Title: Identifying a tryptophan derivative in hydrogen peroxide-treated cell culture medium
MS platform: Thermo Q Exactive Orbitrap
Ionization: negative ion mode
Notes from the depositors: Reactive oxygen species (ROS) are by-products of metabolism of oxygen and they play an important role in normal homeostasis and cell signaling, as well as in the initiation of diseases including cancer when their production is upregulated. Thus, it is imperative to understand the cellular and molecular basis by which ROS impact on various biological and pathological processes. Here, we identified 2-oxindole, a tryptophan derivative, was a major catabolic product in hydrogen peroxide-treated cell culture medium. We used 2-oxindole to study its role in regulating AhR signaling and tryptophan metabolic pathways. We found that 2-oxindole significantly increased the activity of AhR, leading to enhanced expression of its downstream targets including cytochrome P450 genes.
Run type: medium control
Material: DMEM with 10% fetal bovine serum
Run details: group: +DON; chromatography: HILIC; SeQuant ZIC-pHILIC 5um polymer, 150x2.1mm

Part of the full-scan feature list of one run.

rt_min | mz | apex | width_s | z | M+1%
19.04 | 153.1115 | 3.7e5 | 26 | - | -
19.06 | 94.9795 | 4.4e6 | 372 | - | -
19.31 | 74.9927 | 2.9e5 | 570 | - | -
19.33 | 94.9918 | 3.4e5 | 110 | - | -
19.70 | 106.0400 | 2.4e5 | 20 | 1 | 5
19.90 | 235.9534 | 2.7e5 | 435 | - | -
19.95 | 100.9845 | 4.8e5 | 356 | - | -
20.04 | 173.1036 | 1.1e6 | 27 | 1 | 6
20.06 | 183.1119 | 1.7e6 | 27 | 1 | 0
20.24 | 75.0076 | 4.8e5 | 271 | - | -
20.57 | 94.9918 | 5.1e5 | 76 | - | -
20.66 | 96.9685 | 3.8e5 | 218 | - | -
20.89 | 106.0400 | 2.5e5 | 6 | - | -
21.12 | 75.0076 | 4.8e5 | 32 | - | -
22.18 | 75.0076 | 5.0e5 | 80 | - | -
23.01 | 90.9703 | 7.8e5 | 568 | - | -
23.11 | 106.0399 | 2.4e5 | 7 | 1 | 5
24.05 | 94.9918 | 1.0e6 | 222 | - | -
24.08 | 146.9650 | 2.9e5 | 53 | - | -
24.22 | 75.0076 | 5.6e5 | 122 | - | -
24.24 | 156.9422 | 2.7e5 | 247 | - | -
24.31 | 100.0004 | 2.8e5 | 7 | - | -
24.41 | 100.0005 | 1.1e6 | 8 | - | -
24.41 | 162.9963 | 6.7e5 | 12 | - | -
24.41 | 101.0026 | 3.9e5 | 12 | - | -
24.41 | 188.9865 | 2.8e5 | 17 | - | -
24.48 | 270.9286 | 2.6e5 | 37 | - | -
24.48 | 228.9572 | 2.4e5 | 47 | - | -
24.51 | 162.9977 | 6.5e5 | 8 | - | -
24.51 | 524.8694 | 5.9e5 | 35 | - | -
24.51 | 228.9958 | 5.0e5 | 12 | - | -
24.51 | 185.9706 | 3.1e5 | 49 | - | -
24.51 | 294.9976 | 2.9e5 | 12 | - | -
24.51 | 401.0162 | 2.7e5 | 17 | - | -
24.51 | 705.7992 | 2.6e5 | 33 | - | -
24.55 | 295.9067 | 1.4e6 | 37 | - | -
24.55 | 162.9210 | 7.6e5 | 16 | - | -
24.55 | 228.8680 | 6.3e5 | 16 | - | -
24.55 | 599.8337 | 6.0e5 | 28 | - | -
24.55 | 190.9543 | 5.1e5 | 38 | - | -
24.55 | 134.9721 | 4.5e5 | 41 | - | -
24.55 | 100.9659 | 4.3e5 | 19 | - | -
24.55 | 294.8108 | 4.0e5 | 14 | - | -
24.55 | 400.7210 | 4.0e5 | 14 | - | -
24.55 | 188.8913 | 3.1e5 | 21 | - | -
24.55 | 156.9542 | 3.0e5 | 32 | - | -
24.55 | 334.7837 | 2.7e5 | 33 | - | -
24.58 | 272.9216 | 8.2e6 | 39 | - | -
24.58 | 356.9042 | 4.3e6 | 37 | - | -
24.58 | 367.8949 | 1.6e6 | 30 | - | -
24.58 | 325.9039 | 1.5e6 | 33 | 1 | 6
24.58 | 526.8292 | 1.3e6 | 30 | 1 | 10
24.58 | 610.8248 | 7.2e5 | 28 | - | -
24.58 | 908.7105 | 6.8e5 | 28 | - | -
24.58 | 652.8161 | 5.2e5 | 32 | - | -
24.58 | 767.4161 | 4.5e5 | 23 | - | -
24.58 | 630.8345 | 4.2e5 | 28 | - | -
24.58 | 246.9422 | 3.7e5 | 35 | - | -
24.58 | 619.8439 | 2.9e5 | 12 | - | -
24.58 | 696.7777 | 2.8e5 | 28 | - | -
24.58 | 813.7369 | 2.8e5 | 21 | - | -
24.58 | 474.3616 | 2.6e5 | 23 | 2 | 65
24.58 | 463.3707 | 2.4e5 | 21 | - | -
24.62 | 506.8326 | 1.4e7 | 33 | 1 | 6
24.62 | 484.8508 | 6.7e6 | 33 | 1 | 8
24.62 | 312.9143 | 5.6e6 | 35 | 1 | 4
24.62 | 824.7279 | 5.1e6 | 30 | 1 | 11
24.62 | 336.8950 | 4.1e6 | 30 | - | -
24.62 | 348.3875 | 2.9e6 | 30 | 1 | 7
24.62 | 401.3698 | 2.4e6 | 32 | 1 | 7
24.62 | 100.0005 | 2.1e6 | 24 | - | -
24.62 | 202.9520 | 1.9e6 | 38 | - | -
24.62 | 632.7941 | 1.7e6 | 28 | 1 | 12
24.62 | 515.8512 | 1.7e6 | 27 | - | -
24.62 | 930.6930 | 1.6e6 | 30 | 1 | 15
24.62 | 568.8337 | 1.5e6 | 30 | 1 | 9
24.62 | 504.8604 | 1.3e6 | 28 | - | -
24.62 | 295.4052 | 1.3e6 | 31 | - | -
24.62 | 771.7454 | 1.2e6 | 27 | 1 | 14
24.62 | 590.8159 | 1.1e6 | 30 | - | -
24.62 | 546.8512 | 1.0e6 | 32 | - | -
24.62 | 441.8642 | 8.7e5 | 32 | - | -
24.62 | 844.7225 | 6.0e5 | 25 | - | -
24.62 | 184.9693 | 5.6e5 | 30 | - | -
24.62 | 190.9429 | 4.5e5 | 44 | - | -
24.62 | 674.7988 | 4.4e5 | 24 | - | -
24.62 | 641.8256 | 4.4e5 | 28 | - | -
24.62 | 337.3967 | 4.1e5 | 32 | - | -
24.62 | 754.0845 | 4.0e5 | 23 | - | -
24.62 | 732.0937 | 4.0e5 | 23 | - | -
24.62 | 454.3521 | 3.9e5 | 29 | - | -
24.62 | 749.7638 | 3.9e5 | 23 | - | -
24.62 | 736.7995 | 3.9e5 | 23 | - | -
24.62 | 686.2778 | 3.7e5 | 23 | 2 | 65
24.62 | 838.0580 | 3.5e5 | 12 | - | -
24.62 | 516.3527 | 3.0e5 | 23 | - | -
24.62 | 758.7809 | 2.9e5 | 12 | - | -
24.62 | 168.9607 | 2.9e5 | 43 | - | -
24.62 | 527.3439 | 2.8e5 | 16 | 2 | 54
24.62 | 368.3968 | 2.6e5 | 14 | - | -
24.62 | 769.7726 | 2.6e5 | 29 | - | -
24.62 | 727.7802 | 2.6e5 | 16 | - | -
24.62 | 648.1193 | 2.5e5 | 20 | - | -
24.62 | 74.2685 | 2.5e5 | 12 | - | -
24.62 | 864.7197 | 2.5e5 | 26 | - | -
24.65 | 400.8679 | 7.0e7 | 33 | 1 | 4
24.65 | 334.8962 | 4.9e7 | 37 | - | -
24.65 | 347.8857 | 3.5e7 | 32 | 1 | 4
24.65 | 367.8820 | 2.9e7 | 32 | 1 | 4
24.65 | 268.9243 | 1.8e7 | 38 | - | -
24.65 | 612.7976 | 1.3e7 | 30 | 1 | 8
24.65 | 440.8865 | 3.3e6 | 37 | 1 | 6
24.65 | 718.7629 | 3.2e6 | 28 | 1 | 11
24.65 | 665.7805 | 2.7e6 | 28 | 1 | 11
24.65 | 453.8505 | 2.5e6 | 30 | - | -
24.65 | 473.8597 | 2.0e6 | 28 | - | -
24.65 | 579.8116 | 1.9e6 | 26 | - | -
24.65 | 271.9377 | 1.9e6 | 16 | - | -
24.65 | 685.7761 | 1.9e6 | 27 | 1 | 13
24.65 | 183.9832 | 1.6e6 | 23 | - | -
24.65 | 738.7587 | 1.5e6 | 25 | 1 | 15
24.65 | 526.8423 | 1.5e6 | 28 | 1 | 10
24.65 | 145.9826 | 1.2e6 | 43 | - | -
24.65 | 230.9357 | 1.1e6 | 39 | - | -
24.65 | 791.7405 | 1.0e6 | 23 | 1 | 11
24.65 | 311.9302 | 1.0e6 | 14 | - | -
24.65 | 557.8426 | 9.1e5 | 28 | 1 | 10
24.65 | 124.0005 | 8.0e5 | 43 | - | -
24.65 | 336.9005 | 7.9e5 | 35 | - | -
24.65 | 495.8420 | 7.8e5 | 26 | - | -
24.65 | 480.8535 | 7.1e5 | 30 | - | -
24.65 | 579.8249 | 6.8e5 | 26 | - | -
24.65 | 601.8072 | 6.5e5 | 25 | - | -
24.65 | 802.7436 | 6.2e5 | 26 | - | -
24.65 | 694.8079 | 5.8e5 | 21 | 1 | 10
24.65 | 683.4414 | 5.7e5 | 30 | - | -
24.65 | 663.8075 | 5.3e5 | 24 | - | -
24.65 | 560.3169 | 4.9e5 | 28 | 2 | 58
24.65 | 719.2651 | 4.8e5 | 25 | 2 | 75
24.65 | 335.3979 | 4.5e5 | 28 | - | -
24.65 | 101.0027 | 4.4e5 | 10 | - | -
24.65 | 315.4015 | 4.4e5 | 30 | - | -
24.65 | 707.7720 | 4.4e5 | 27 | - | -
24.65 | 377.9020 | 4.1e5 | 14 | - | -
24.65 | 101.9878 | 4.0e5 | 48 | - | -
24.65 | 387.8784 | 4.0e5 | 27 | - | -
24.65 | 632.8076 | 3.9e5 | 16 | - | -
24.65 | 683.8172 | 3.7e5 | 28 | - | -
24.65 | 672.8261 | 3.6e5 | 21 | - | -
24.65 | 245.9581 | 3.4e5 | 16 | - | -
24.65 | 535.8607 | 3.4e5 | 30 | - | -
24.65 | 716.7897 | 3.1e5 | 27 | - | -
24.65 | 780.7623 | 3.0e5 | 19 | - | -
24.65 | 442.8586 | 3.0e5 | 25 | - | -
24.65 | 724.7756 | 2.7e5 | 14 | - | -
24.65 | 822.7549 | 2.7e5 | 23 | - | -
24.65 | 84.9896 | 2.5e5 | 44 | - | -
24.65 | 417.8949 | 2.4e5 | 12 | - | -
24.65 | 772.2474 | 2.4e5 | 26 | 2 | 72
24.65 | 983.6761 | 2.4e5 | 16 | - | -
24.68 | 144.9744 | 2.2e7 | 35 | 1 | 2
24.68 | 378.8861 | 6.5e6 | 33 | 1 | 4
24.68 | 389.8773 | 5.3e6 | 28 | 1 | 8
24.68 | 546.8257 | 5.1e6 | 33 | 1 | 8
24.68 | 559.8152 | 2.9e6 | 28 | - | -
24.68 | 205.9653 | 2.8e6 | 21 | - | -
24.68 | 368.3838 | 2.5e6 | 30 | - | -
24.68 | 420.8775 | 2.1e6 | 28 | 1 | 9
24.68 | 451.8778 | 1.2e6 | 28 | - | -
24.68 | 654.7892 | 8.8e5 | 30 | - | -
24.68 | 161.9752 | 8.4e5 | 21 | - | -
24.68 | 493.8692 | 8.3e5 | 26 | - | -
24.68 | 162.9966 | 8.2e5 | 12 | - | -
24.68 | 228.9939 | 6.8e5 | 12 | - | -
24.68 | 420.8649 | 6.7e5 | 28 | - | -
24.68 | 652.7911 | 5.5e5 | 33 | - | -
24.68 | 613.2992 | 4.8e5 | 25 | - | -
24.68 | 897.7058 | 4.5e5 | 25 | - | -
24.68 | 294.9947 | 4.0e5 | 12 | - | -
24.68 | 354.8926 | 3.8e5 | 32 | - | -
24.68 | 789.4066 | 3.7e5 | 19 | - | -
24.68 | 588.8431 | 3.5e5 | 25 | - | -
24.68 | 833.7461 | 3.4e5 | 23 | - | -
24.68 | 432.3698 | 3.4e5 | 33 | 2 | 66
24.68 | 886.7282 | 3.3e5 | 20 | - | -
24.68 | 739.2607 | 3.3e5 | 21 | 2 | 71
24.68 | 273.9251 | 2.9e5 | 38 | - | -
24.68 | 143.9905 | 2.9e5 | 20 | - | -
24.68 | 421.3793 | 2.7e5 | 23 | 2 | 67
24.68 | 122.9912 | 2.4e5 | 27 | - | -
24.72 | 294.9035 | 5.9e7 | 37 | - | -
24.72 | 100.9845 | 4.0e7 | 48 | 1 | 0
24.72 | 440.8607 | 1.7e7 | 33 | - | -
24.72 | 80.0106 | 4.9e6 | 47 | 1 | 2
24.72 | 314.9000 | 4.6e6 | 33 | - | -
24.72 | 431.8683 | 3.5e6 | 28 | 1 | 6
24.72 | 462.8689 | 2.9e6 | 30 | 1 | 7
24.72 | 165.9725 | 1.3e6 | 25 | - | -
24.72 | 537.8333 | 9.0e5 | 26 | 1 | 9
24.72 | 621.8159 | 7.9e5 | 27 | - | -
24.72 | 296.9078 | 7.2e5 | 38 | - | -
24.72 | 877.7108 | 5.3e5 | 23 | - | -
24.72 | 666.2819 | 5.0e5 | 28 | 2 | 60
24.72 | 390.3789 | 4.8e5 | 33 | - | -
24.72 | 760.7543 | 4.6e5 | 23 | - | -
24.72 | 139.9931 | 4.5e5 | 23 | - | -
24.72 | 633.2958 | 4.0e5 | 21 | - | -
24.72 | 379.3880 | 3.6e5 | 30 | - | -
24.72 | 188.9855 | 3.5e5 | 26 | - | -
24.72 | 580.3134 | 3.2e5 | 19 | 2 | 87
24.72 | 442.8660 | 3.1e5 | 38 | - | -
24.72 | 747.7907 | 2.6e5 | 23 | - | -
24.72 | 685.7902 | 2.5e5 | 30 | - | -
24.72 | 337.8970 | 2.5e5 | 22 | - | -
24.75 | 162.9591 | 8.6e7 | 44 | 1 | 1
24.75 | 228.9315 | 8.4e7 | 39 | 1 | 2
24.75 | 188.9386 | 4.0e7 | 43 | 1 | 2
24.75 | 122.9665 | 2.2e7 | 48 | 1 | 1
24.75 | 184.9672 | 1.1e7 | 51 | - | -
24.75 | 140.9771 | 4.7e6 | 51 | - | -
24.75 | 96.9872 | 2.4e6 | 47 | - | -
24.75 | 335.8996 | 1.5e6 | 37 | - | -
24.75 | 101.0032 | 4.9e5 | 16 | - | -
24.75 | 334.9217 | 4.6e5 | 39 | - | -
24.75 | 100.9664 | 4.4e5 | 23 | - | -
24.75 | 643.7980 | 4.2e5 | 28 | - | -
24.75 | 256.9266 | 3.9e5 | 30 | - | -
24.75 | 269.9278 | 3.8e5 | 38 | - | -
24.75 | 400.7249 | 3.3e5 | 34 | - | -
24.75 | 860.0501 | 2.5e5 | 19 | - | -
24.75 | 758.7555 | 2.5e5 | 30 | - | -
24.79 | 166.9564 | 2.0e7 | 47 | 1 | 2
24.79 | 206.9493 | 7.5e6 | 44 | - | -
24.79 | 250.9396 | 1.2e6 | 40 | - | -
24.79 | 409.8864 | 1.1e6 | 30 | - | -
24.85 | 101.0027 | 4.0e5 | 13 | - | -
24.91 | 188.8925 | 2.5e5 | 12 | - | -
25.14 | 156.9422 | 3.3e5 | 25 | - | -
25.41 | 204.9127 | 5.1e5 | 20 | 1 | 2
25.58 | 138.9405 | 7.6e5 | 33 | 1 | 3
25.61 | 182.9306 | 8.7e5 | 35 | 1 | 2
25.64 | 172.9163 | 2.4e5 | 36 | - | -
25.66 | 220.8867 | 1.5e6 | 26 | 1 | 2
25.66 | 276.8536 | 3.5e5 | 24 | 1 | 2
25.66 | 260.9056 | 3.4e5 | 21 | - | -
25.68 | 116.9584 | 1.1e7 | 30 | 1 | 1
25.68 | 160.9484 | 5.6e6 | 30 | 1 | 2
25.68 | 236.8609 | 2.8e6 | 19 | 1 | 2
25.68 | 139.9745 | 2.7e6 | 23 | 1 | 3
25.68 | 95.9845 | 2.5e6 | 28 | 1 | 2
25.68 | 198.9046 | 2.5e6 | 23 | 1 | 2
25.68 | 72.9686 | 1.4e6 | 29 | - | -
25.68 | 336.8177 | 3.9e5 | 18 | 1 | 4
25.68 | 292.8277 | 2.4e5 | 18 | - | -
25.70 | 154.9145 | 1.1e6 | 23 | 1 | 1
27.36 | 74.9927 | 2.8e5 | 191 | - | -
29.55 | 74.9927 | 2.9e5 | 54 | - | -
